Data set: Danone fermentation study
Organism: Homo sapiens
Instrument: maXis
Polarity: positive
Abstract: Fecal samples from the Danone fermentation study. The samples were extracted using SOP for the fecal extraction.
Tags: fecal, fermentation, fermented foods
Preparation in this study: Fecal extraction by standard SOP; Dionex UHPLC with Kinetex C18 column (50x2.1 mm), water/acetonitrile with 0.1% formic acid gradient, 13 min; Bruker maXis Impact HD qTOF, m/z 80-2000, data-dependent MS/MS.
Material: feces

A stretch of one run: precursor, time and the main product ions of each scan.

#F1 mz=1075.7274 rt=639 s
158.9610 (11), 226.9123 (7), 226.9523 (67), 227.9485 (13), 243.9417 (7), 322.2188 (11), 362.9297 (32), 430.9149 (8), 453.9030 (9), 498.8951 (10), 502.9347 (7), 559.1671 (7), 566.8861 (9), 702.8815 (8), 770.8365 (10), 1044.3162 (8), 1048.2339 (11), 1049.2487 (8), 1053.2488 (12), 1072.9781 (8), 1073.2557 (7), 1075.7306 (100)

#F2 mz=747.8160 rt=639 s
90.9790 (25), 158.9607 (13), 226.9494 (38), 362.9259 (19), 608.8948 (12), 645.4353 (11), 663.4631 (14), 706.1530 (17), 709.3884 (40), 724.8196 (43), 725.1415 (100), 725.4955 (55), 725.8374 (34), 726.1704 (18), 726.5154 (12), 741.9960 (12), 744.1500 (19), 744.4985 (46), 744.8303 (24), 745.1865 (11), 745.5012 (25), 745.5878 (12)

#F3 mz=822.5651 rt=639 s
90.9774 (9), 133.0907 (9), 158.9627 (20), 226.9489 (16), 243.9385 (8), 362.9219 (13), 430.9037 (7), 742.3222 (8), 781.1791 (7), 786.0341 (8), 797.5668 (8), 802.5364 (9), 802.8994 (29), 803.2195 (45), 803.5576 (52), 803.8844 (14), 808.6225 (8), 819.5829 (11), 820.3669 (8), 820.5573 (13), 821.0579 (18), 822.5629 (100)

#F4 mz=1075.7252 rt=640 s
158.9662 (11), 226.9514 (51), 336.9315 (3), 337.1053 (5), 362.9251 (14), 363.9285 (4), 430.9061 (11), 498.9034 (4), 634.8815 (4), 702.8832 (5), 770.8570 (11), 805.0279 (4), 906.8218 (5), 908.1768 (4), 1047.7109 (6), 1048.2450 (6), 1052.7256 (11), 1053.7211 (4), 1068.7078 (4), 1073.2354 (4), 1073.7517 (5), 1075.7225 (100)

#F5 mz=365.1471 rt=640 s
90.9766 (100), 158.9649 (63), 159.9717 (6), 161.0181 (5), 184.8923 (7), 226.9507 (96), 227.9552 (5), 228.9554 (6), 230.9608 (4), 255.7184 (3), 296.9941 (7), 300.0061 (4), 307.3381 (3), 319.6751 (5), 322.1993 (4), 363.0323 (4), 363.2497 (5), 363.2930 (4)

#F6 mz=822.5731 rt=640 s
90.9779 (13), 158.9654 (11), 226.9514 (64), 301.2130 (9), 353.8979 (10), 430.9152 (14), 685.4360 (10), 785.5314 (11), 786.0031 (10), 802.8890 (34), 803.2255 (38), 803.4305 (10), 803.5281 (18), 803.5560 (23), 803.8924 (29), 806.5279 (11), 807.2142 (11), 819.7001 (12), 819.8985 (10), 820.5627 (29), 821.0687 (11), 822.5681 (100)

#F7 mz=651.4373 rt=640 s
90.9767 (7), 158.9641 (8), 182.1532 (3), 226.9501 (8), 243.9390 (8), 337.0552 (4), 337.1040 (100), 338.1089 (18), 446.9521 (3), 485.3056 (3), 497.3346 (3), 637.4317 (4), 640.6647 (3), 647.7614 (7), 648.0793 (3), 648.1110 (6), 648.4441 (14), 648.7748 (4), 649.1091 (4), 649.3846 (4), 649.4503 (10), 651.4393 (20)

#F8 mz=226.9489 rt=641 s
90.9765 (100), 158.9646 (40), 226.9506 (4)

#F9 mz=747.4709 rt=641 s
90.9759 (23), 158.9637 (22), 226.9484 (29), 340.9771 (18), 437.1925 (19), 472.9041 (16), 624.8425 (14), 706.8160 (25), 709.3876 (16), 724.8206 (82), 725.1494 (91), 725.4991 (99), 725.8278 (100), 726.1531 (30), 726.4949 (14), 744.1666 (44), 744.4672 (18), 744.5099 (31), 744.8373 (47), 745.1743 (35), 745.4139 (14), 745.5393 (19)

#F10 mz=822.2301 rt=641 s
226.9482 (19), 430.9187 (6), 539.8547 (7), 762.4947 (7), 767.6436 (6), 786.5211 (12), 797.8581 (10), 802.5467 (5), 802.6921 (6), 802.8983 (13), 803.2285 (21), 803.5568 (21), 803.8904 (18), 804.2419 (8), 804.5082 (6), 804.5608 (6), 806.8802 (7), 818.6537 (8), 819.5770 (7), 820.2305 (10), 820.5643 (26), 822.2273 (100)

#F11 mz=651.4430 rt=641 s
84.9959 (5), 158.9623 (4), 226.9487 (16), 243.9390 (5), 245.1165 (4), 294.9365 (4), 336.9916 (4), 337.0682 (8), 337.1047 (100), 338.1081 (14), 362.9259 (4), 430.9187 (4), 447.9038 (7), 580.3408 (4), 620.4892 (5), 647.7482 (4), 648.4307 (13), 648.4694 (14), 648.7819 (6), 649.3992 (10), 649.4428 (12), 651.4427 (47)

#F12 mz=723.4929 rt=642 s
87.0442 (12), 158.9656 (24), 197.1130 (9), 200.1206 (15), 226.9482 (16), 243.9427 (9), 255.1584 (10), 268.9590 (9), 350.9058 (8), 430.9164 (10), 685.4337 (100), 686.4365 (44), 687.4508 (10), 703.5010 (7), 705.7924 (8), 706.1539 (12), 709.4821 (8), 709.8268 (13), 709.9955 (8), 720.4854 (7), 721.5134 (20), 723.4933 (20)

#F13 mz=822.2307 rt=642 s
90.9752 (12), 158.9654 (12), 226.9526 (43), 243.9371 (7), 362.9193 (12), 447.9151 (8), 583.8895 (7), 611.2988 (7), 749.3112 (10), 792.5681 (7), 797.8505 (10), 802.8911 (24), 803.2245 (28), 803.5625 (31), 803.8831 (8), 806.2302 (9), 806.5261 (9), 818.5613 (16), 818.9223 (8), 819.0756 (8), 820.2236 (10), 822.2321 (100)

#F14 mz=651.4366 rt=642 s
90.9766 (4), 158.9599 (4), 226.9509 (22), 293.1732 (3), 337.0246 (5), 337.1054 (100), 338.0738 (6), 338.1098 (31), 339.1073 (6), 362.9146 (3), 379.9167 (7), 429.2719 (4), 447.9094 (4), 613.0516 (4), 641.7640 (4), 647.9256 (4), 648.1028 (4), 648.4390 (16), 648.7781 (9), 649.1096 (4), 649.4189 (9), 651.4446 (37)

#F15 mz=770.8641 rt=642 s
158.9644 (31), 226.9507 (100), 227.9562 (9), 294.9363 (5), 327.1512 (4), 362.9266 (22), 363.9313 (7), 389.7770 (4), 430.9112 (23), 431.9171 (4), 498.8857 (11), 498.9078 (16), 499.9077 (5), 566.8876 (12), 634.8799 (9), 706.1462 (4), 707.6202 (7), 725.4916 (5), 752.3683 (4), 767.7797 (6), 768.4842 (4), 768.7007 (4)

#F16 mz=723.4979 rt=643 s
158.9648 (15), 216.9211 (9), 226.9429 (12), 350.2207 (9), 430.9094 (18), 503.3310 (10), 675.9649 (9), 685.4329 (100), 686.4355 (39), 706.1516 (13), 706.4830 (21), 706.8228 (11), 709.7949 (8), 720.4408 (11), 721.4573 (9), 721.5075 (13)

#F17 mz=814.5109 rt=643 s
150.1278 (100), 151.1328 (9), 207.1467 (4), 226.9516 (19), 336.9259 (5), 345.1924 (4), 430.8931 (5), 440.9315 (4), 724.8023 (6), 740.4419 (5), 779.5004 (5), 784.9331 (4), 789.8592 (4), 792.4676 (5), 792.5148 (5), 792.7748 (4), 794.0355 (4), 811.0590 (6), 811.5217 (6), 812.1937 (7), 812.5635 (5), 812.6389 (5)

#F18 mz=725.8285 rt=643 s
90.9765 (2), 158.9627 (5), 226.9496 (5), 257.1639 (2), 420.8862 (2), 685.4319 (40), 686.4357 (17), 705.8068 (3), 706.1589 (8), 706.4796 (9), 706.8149 (4), 709.4919 (3), 709.9913 (3), 723.1581 (4), 723.4984 (5), 723.8232 (4), 723.9583 (2), 724.0021 (2), 724.1585 (4), 724.2503 (7), 724.3266 (3), 725.8297 (100)

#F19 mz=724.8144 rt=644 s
81.0320 (3), 90.9751 (5), 158.9673 (3), 226.9481 (10), 420.8835 (5), 608.6342 (3), 685.4335 (67), 686.4400 (23), 687.4454 (6), 703.2330 (3), 706.1481 (7), 706.5007 (5), 706.8270 (4), 709.8088 (5), 710.1667 (3), 720.5856 (4), 720.9542 (3), 721.5108 (7), 722.4937 (3), 723.1642 (11), 724.8164 (100)

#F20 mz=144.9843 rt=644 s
103.9555 (2), 121.9659 (100), 123.9644 (4), 131.9618 (10), 144.9817 (29)

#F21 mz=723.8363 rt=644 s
87.0451 (9), 158.9631 (11), 216.9254 (7), 226.9505 (7), 455.3002 (8), 681.2311 (8), 685.3523 (9), 685.4351 (100), 686.4348 (43), 705.4888 (6), 706.1403 (8), 706.8286 (11), 709.4902 (8), 709.8021 (6), 710.4795 (6), 720.1469 (9), 720.7745 (7), 721.5098 (10), 721.6307 (7), 722.1705 (7), 723.8378 (9)

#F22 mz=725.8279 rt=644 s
87.0430 (3), 226.9517 (6), 430.9138 (2), 685.4329 (26), 686.4371 (14), 687.4385 (2), 704.4774 (3), 706.1492 (9), 706.4843 (5), 706.8189 (3), 707.1506 (5), 709.4728 (3), 709.8145 (2), 723.1736 (2), 723.5022 (6), 723.8381 (8), 723.9271 (2), 723.9965 (7), 724.0994 (2), 724.1859 (5), 724.2456 (4), 725.8281 (100)

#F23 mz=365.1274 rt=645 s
90.9764 (100), 91.9786 (4), 158.9630 (84), 159.9702 (3), 161.0205 (6), 162.9989 (3), 163.0757 (3), 225.0414 (3), 226.9502 (85), 227.9556 (15), 228.9594 (7), 243.0975 (6), 307.7550 (3), 363.2422 (6)

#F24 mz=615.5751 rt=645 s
159.9526 (4), 176.0438 (6), 204.0656 (5), 226.9518 (22), 273.0671 (5), 293.8195 (4), 317.0006 (5), 337.1046 (14), 362.9191 (5), 363.0276 (5), 385.1991 (5), 437.2050 (5), 529.0099 (5), 571.0159 (5), 573.3558 (5), 582.4059 (6), 611.8901 (9), 612.4110 (22), 612.8741 (11), 613.0741 (5), 613.4068 (10), 615.5781 (100)

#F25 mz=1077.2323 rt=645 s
158.9608 (6), 200.9481 (5), 226.9507 (38), 298.9642 (5), 365.1303 (6), 430.9155 (13), 498.8973 (15), 566.8815 (6), 634.8738 (5), 702.8582 (10), 1047.2163 (9), 1052.7218 (7), 1053.2205 (11), 1053.7178 (6), 1060.0077 (6), 1071.8104 (5), 1073.2343 (6), 1073.7391 (11), 1075.5470 (5), 1075.6212 (11), 1075.7231 (100), 1077.2448 (77)

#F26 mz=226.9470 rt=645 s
90.9765 (100), 158.9646 (47), 184.2072 (3)

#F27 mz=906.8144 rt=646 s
158.9623 (13), 226.9506 (100), 294.9460 (7), 362.9274 (29), 430.9170 (21), 498.8931 (8), 560.5231 (6), 566.8838 (8), 634.8896 (15), 702.8647 (11), 770.8484 (6), 837.6536 (6), 838.8417 (6), 863.5596 (6), 864.5905 (6), 873.0543 (7), 880.2495 (6), 880.9328 (6), 902.6000 (10), 903.1191 (21), 903.6226 (6), 903.7222 (10)

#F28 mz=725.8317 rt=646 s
81.0303 (1), 87.0436 (4), 177.1273 (1), 226.9524 (4), 325.2165 (1), 438.3007 (1), 561.3790 (1), 685.4353 (19), 686.4412 (12), 687.4321 (2), 704.4595 (2), 705.4415 (1), 706.1495 (3), 706.4807 (2), 710.2419 (2), 723.0141 (1), 723.4943 (4), 723.5953 (1), 723.8376 (3), 723.9958 (3), 725.8305 (100)

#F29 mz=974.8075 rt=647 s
158.9648 (26), 226.8664 (5), 226.9509 (100), 266.9720 (6), 294.9321 (10), 362.9258 (39), 363.9352 (5), 430.9117 (24), 498.8933 (6), 566.8899 (6), 634.8708 (8), 673.9191 (6), 702.8528 (9), 706.9117 (5), 750.3235 (5), 770.8514 (12), 803.8824 (7), 804.5756 (5), 810.8008 (7), 906.8225 (7), 970.6342 (6), 973.1786 (5)

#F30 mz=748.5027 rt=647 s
158.9607 (23), 184.9808 (13), 226.9529 (61), 420.8812 (11), 430.9113 (17), 438.1948 (12), 693.3430 (16), 703.8450 (11), 709.3755 (21), 724.8196 (26), 725.1585 (62), 725.4938 (100), 725.8329 (94), 726.1719 (65), 726.5042 (37), 726.8351 (36), 727.1785 (13), 744.8245 (15), 745.1765 (23), 745.4805 (19), 745.8419 (12), 748.5015 (18)

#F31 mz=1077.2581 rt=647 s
87.0409 (5), 158.9638 (8), 226.9513 (38), 228.9562 (8), 265.9655 (6), 298.0332 (5), 362.9303 (10), 363.9135 (5), 430.9121 (26), 447.9076 (5), 498.8990 (9), 505.3714 (5), 566.8928 (5), 634.8852 (7), 771.8470 (5), 958.0309 (5), 1052.7368 (12), 1053.2209 (7), 1075.2866 (7), 1075.5520 (6), 1075.7310 (73), 1077.2550 (100)

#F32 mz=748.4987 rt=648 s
205.0455 (11), 226.9505 (58), 270.9822 (10), 430.9091 (18), 655.0320 (9), 677.9806 (13), 685.4377 (10), 704.8480 (9), 709.3822 (20), 710.3829 (13), 724.8119 (29), 725.1595 (21), 725.4968 (60), 725.7462 (14), 725.8325 (100), 726.1653 (94), 726.4987 (32), 726.8286 (16), 744.2609 (9), 744.5119 (31), 744.8369 (18), 745.1697 (32)

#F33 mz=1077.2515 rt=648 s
226.9523 (43), 265.9602 (3), 352.9037 (3), 362.9308 (14), 373.1060 (3), 430.9082 (15), 447.8600 (3), 469.1482 (3), 498.8972 (6), 634.8646 (4), 702.8738 (5), 734.9823 (3), 770.8572 (5), 821.4166 (4), 850.7935 (3), 872.5862 (4), 934.2542 (4), 993.4706 (4), 1061.8433 (3), 1074.7799 (3), 1075.7239 (52), 1077.2531 (100)

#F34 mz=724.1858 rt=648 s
99.0800 (12), 226.9523 (30), 267.1765 (8), 389.2572 (8), 685.4339 (100), 686.4454 (36), 705.6269 (8), 709.2737 (8), 709.9681 (7), 720.5118 (10), 721.4252 (7), 721.5789 (10), 721.6189 (11)

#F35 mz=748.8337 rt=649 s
226.9530 (21), 362.9264 (16), 430.9129 (7), 437.1952 (9), 474.9451 (8), 480.9099 (7), 615.5722 (9), 709.3875 (8), 724.8160 (18), 725.1497 (22), 725.4966 (78), 725.7532 (9), 725.8336 (100), 725.9644 (7), 726.1723 (98), 726.5067 (31), 727.1641 (17), 744.8408 (11), 745.1807 (28), 745.5048 (22), 745.8343 (12), 746.6064 (8)

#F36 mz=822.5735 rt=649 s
90.9835 (4), 158.1508 (5), 158.9628 (16), 226.9508 (22), 263.1640 (4), 430.9128 (7), 465.2064 (4), 615.5123 (4), 785.5298 (4), 786.0128 (5), 797.5174 (7), 798.1927 (4), 802.8787 (11), 803.2279 (12), 804.2176 (7), 813.8467 (4), 819.2244 (8), 819.6998 (5), 819.9100 (6), 820.5928 (5), 820.9066 (9), 822.5694 (100)

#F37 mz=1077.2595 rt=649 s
158.9642 (14), 189.0225 (3), 203.1263 (3), 226.9495 (23), 263.1557 (4), 265.9611 (4), 311.3777 (3), 362.9191 (4), 430.9086 (6), 431.8949 (3), 434.9466 (4), 566.8932 (6), 770.8539 (3), 893.9163 (3), 938.7957 (3), 940.8147 (5), 986.8913 (5), 1047.7271 (7), 1053.2191 (4), 1074.7588 (4), 1075.7297 (32), 1077.2533 (100)

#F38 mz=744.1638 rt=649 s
150.1284 (21), 200.9499 (36), 226.9493 (51), 232.9749 (10), 243.9488 (11), 294.9373 (10), 296.1876 (12), 336.9327 (18), 337.8757 (10), 430.9171 (26), 720.8948 (12), 725.1548 (16), 725.5026 (66), 725.8329 (100), 726.1703 (65), 726.5145 (20), 726.8308 (13), 733.1649 (11), 740.4961 (29), 740.8462 (14), 741.1679 (12), 744.1635 (43)

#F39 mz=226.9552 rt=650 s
90.9769 (100), 144.1030 (3), 158.9652 (29)

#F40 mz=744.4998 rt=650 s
90.9760 (15), 150.1290 (10), 158.9616 (11), 226.9538 (41), 265.9567 (13), 365.1284 (13), 430.9138 (10), 469.9315 (10), 724.2294 (21), 724.5036 (11), 724.8189 (19), 725.1365 (18), 725.4932 (60), 725.8307 (100), 726.1768 (40), 726.4923 (12), 726.8530 (15), 739.8614 (12), 741.1710 (20), 741.8609 (11), 742.5216 (15), 744.4978 (63)

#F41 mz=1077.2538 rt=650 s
158.9669 (4), 200.9552 (6), 226.9534 (31), 294.9433 (5), 362.9275 (19), 394.0078 (3), 420.8785 (5), 430.9093 (17), 432.9132 (3), 520.8391 (4), 556.8107 (4), 561.3686 (4), 566.8926 (4), 719.8615 (3), 770.8583 (5), 995.9985 (5), 1040.3331 (4), 1046.6764 (4), 1074.2937 (5), 1074.7886 (6), 1075.7234 (33), 1077.2548 (100)

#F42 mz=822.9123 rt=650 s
156.1462 (5), 158.9658 (15), 226.9515 (28), 243.9456 (5), 270.9784 (5), 430.9157 (5), 498.2639 (5), 498.8948 (8), 615.5792 (13), 616.5870 (5), 756.4619 (5), 785.5179 (11), 785.9656 (5), 802.9005 (8), 803.2214 (15), 820.3687 (5), 820.5109 (6), 820.5652 (8), 820.9263 (11), 821.0561 (12), 821.2464 (6), 822.9059 (100)

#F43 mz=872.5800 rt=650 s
158.9643 (13), 226.9188 (9), 226.9537 (100), 294.9306 (9), 302.9899 (10), 329.2504 (15), 362.9328 (24), 430.9150 (24), 559.5090 (17), 560.5199 (17), 566.9034 (11), 634.8761 (26), 702.8560 (13), 838.8621 (9), 844.0721 (11), 846.2255 (11), 849.5765 (23), 850.0720 (12), 851.0858 (13), 870.6024 (22), 870.9456 (14), 872.5800 (81)

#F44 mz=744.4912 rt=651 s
87.0439 (13), 150.1254 (23), 158.9662 (11), 200.9536 (11), 226.9498 (67), 265.9640 (10), 362.9259 (14), 605.9146 (11), 701.4899 (14), 710.6606 (11), 724.0142 (12), 725.1619 (24), 725.4992 (94), 725.8332 (92), 726.1703 (53), 726.3784 (15), 726.5046 (31), 726.6459 (11), 740.8399 (13), 741.4791 (14), 741.6144 (19), 744.4976 (100)

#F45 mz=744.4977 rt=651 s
90.9775 (7), 150.1286 (32), 158.9638 (11), 200.9535 (13), 226.9488 (17), 276.9350 (7), 362.9292 (8), 430.9218 (8), 544.0179 (6), 724.7587 (10), 724.8094 (17), 725.1500 (9), 725.5043 (42), 725.8333 (77), 726.0710 (6), 726.1637 (56), 726.4954 (33), 740.5975 (7), 741.4754 (12), 741.9919 (8), 742.5015 (18), 744.5013 (100)

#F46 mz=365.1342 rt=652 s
90.9759 (21), 91.9751 (1), 158.9176 (1), 158.9635 (15), 159.9663 (2), 160.9668 (1), 161.0137 (1), 169.0472 (1), 226.7525 (1), 226.8787 (1), 226.9510 (21), 227.9503 (1), 228.9557 (1), 230.9857 (1), 243.1020 (2), 248.0857 (1), 273.7888 (1), 319.0513 (1), 362.2384 (1), 363.1508 (1), 363.2407 (1), 365.1351 (100)

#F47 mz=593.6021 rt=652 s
158.9612 (11), 189.0543 (6), 219.0566 (6), 226.9476 (11), 252.8770 (7), 289.0105 (5), 294.9530 (5), 309.3285 (15), 310.2490 (6), 310.3118 (100), 311.3111 (19), 327.3342 (18), 390.9800 (6), 392.9359 (6), 455.0867 (5), 504.9239 (5), 553.0671 (6), 570.6343 (7), 590.0622 (6), 590.3969 (22), 591.2869 (8), 593.5968 (28)

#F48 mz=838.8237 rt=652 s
90.9772 (6), 117.0961 (4), 158.9637 (25), 185.2267 (5), 226.9514 (100), 294.9394 (6), 310.3122 (6), 320.0764 (4), 362.9252 (34), 430.9135 (37), 498.8957 (12), 531.4327 (5), 566.8876 (33), 567.9044 (6), 634.8797 (14), 702.8613 (15), 770.8547 (5), 774.5742 (4), 821.5508 (4), 822.2341 (7), 836.9156 (5), 838.8323 (4)

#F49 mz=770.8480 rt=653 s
90.9753 (5), 158.9625 (23), 226.9517 (100), 294.9411 (5), 333.7080 (5), 362.9289 (23), 430.9156 (25), 431.9178 (5), 498.8972 (20), 499.9122 (6), 566.8893 (13), 634.8811 (7), 725.5001 (12), 725.8326 (8), 744.1669 (8), 744.4983 (10), 744.8328 (17), 745.1679 (5), 745.5021 (5), 767.5170 (11), 768.8513 (5), 769.1872 (5)

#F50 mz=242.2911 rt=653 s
85.1002 (100), 90.9600 (15), 97.0992 (18), 99.1186 (21), 106.9491 (19), 107.9657 (20), 128.1478 (33), 142.1529 (18), 174.0108 (20), 182.1617 (21), 184.8884 (16), 201.0587 (18)

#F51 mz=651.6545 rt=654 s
90.9767 (5), 226.9521 (25), 243.9525 (5), 337.0345 (4), 337.1067 (100), 338.1079 (11), 339.1111 (9), 362.9309 (6), 379.9084 (6), 430.7756 (4), 430.9091 (4), 447.8974 (6), 515.3881 (3), 515.8904 (4), 622.4134 (3), 645.2039 (4), 647.7338 (4), 648.1060 (6), 648.3984 (3), 648.4393 (14), 648.8084 (4), 649.4512 (10)

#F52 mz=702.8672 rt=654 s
158.9630 (20), 161.0156 (3), 163.0016 (6), 226.9520 (100), 294.9368 (3), 362.9221 (14), 365.1365 (14), 369.2476 (4), 401.9349 (3), 430.9147 (59), 431.0122 (3), 431.9156 (3), 432.9224 (3), 432.9615 (3), 498.9040 (11), 499.9114 (3), 566.8885 (10), 634.8708 (4), 698.9631 (4), 699.4584 (11), 700.2078 (3), 701.1169 (5)

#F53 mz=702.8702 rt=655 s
158.9663 (28), 162.9975 (4), 226.9510 (100), 227.0166 (3), 227.9500 (4), 263.9878 (3), 294.9373 (6), 298.9875 (3), 306.8456 (3), 362.9267 (19), 365.1335 (6), 372.2072 (3), 430.9131 (49), 498.9014 (13), 499.9142 (3), 566.8928 (10), 567.8900 (3), 587.9602 (4), 698.9676 (9), 699.4622 (8), 699.9612 (5), 700.5117 (6)

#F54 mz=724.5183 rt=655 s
158.9640 (16), 226.9523 (36), 247.0935 (12), 305.8728 (13), 325.2160 (14), 331.2108 (17), 389.2543 (14), 438.2998 (14), 621.4211 (11), 685.4387 (100), 686.4324 (58), 705.8333 (12), 719.4971 (12), 720.9124 (11), 721.4474 (11)

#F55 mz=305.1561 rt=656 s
80.0508 (5), 91.0583 (3), 126.9735 (2), 144.9838 (2), 181.0109 (2), 212.2404 (3), 236.9980 (3), 238.1430 (3), 239.0245 (2), 277.2665 (2), 303.1519 (3), 305.1574 (100)

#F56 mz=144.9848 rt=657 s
121.9663 (100), 123.9651 (3), 131.9607 (10), 144.9816 (29)

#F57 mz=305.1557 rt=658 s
90.9752 (3), 91.0541 (2), 152.9729 (1), 212.2389 (7), 212.9088 (3), 218.9178 (2), 301.1216 (1), 303.1472 (3), 303.3100 (3), 305.1579 (100)

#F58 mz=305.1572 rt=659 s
91.0550 (4), 211.0033 (2), 212.2410 (5), 213.2443 (2), 273.0739 (2), 303.1411 (2), 303.2358 (2), 305.1572 (100)

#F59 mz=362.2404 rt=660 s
90.9767 (31), 92.9815 (2), 108.9894 (2), 111.1153 (1), 119.0879 (2), 158.9632 (37), 159.0434 (2), 159.9704 (2), 187.9479 (2), 218.1845 (2), 226.8880 (2), 226.9513 (60), 227.9495 (3), 250.1199 (1), 296.9850 (1), 303.1437 (2), 342.0839 (2), 360.3694 (4), 362.2412 (100)

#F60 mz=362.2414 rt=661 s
90.9767 (24), 91.9808 (1), 137.1513 (1), 142.8891 (1), 158.9641 (27), 159.9683 (2), 226.9504 (36), 227.9657 (3), 229.8612 (1), 319.2544 (1), 333.1456 (1), 360.2412 (1), 360.2914 (1), 360.3711 (1), 362.2411 (100)

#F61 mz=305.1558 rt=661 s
80.0500 (1), 91.0525 (10), 144.9916 (1), 177.0509 (2), 198.0531 (2), 212.2382 (6), 213.2379 (1), 264.2458 (3), 303.0838 (1), 303.1147 (1), 303.1461 (2), 303.1907 (1), 305.1562 (100)

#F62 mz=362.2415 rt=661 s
90.9556 (1), 90.9763 (19), 104.9725 (1), 148.1150 (1), 156.9430 (1), 158.9638 (14), 159.9698 (1), 160.1162 (1), 164.0801 (1), 195.1186 (1), 226.9494 (24), 227.9626 (1), 230.0570 (1), 246.9266 (1), 301.7532 (1), 319.2101 (1), 346.3970 (1), 360.1911 (1), 360.2803 (2), 360.3715 (2), 362.2415 (100)

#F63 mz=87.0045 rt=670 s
78.0005 (13), 84.0019 (8), 87.0039 (100)
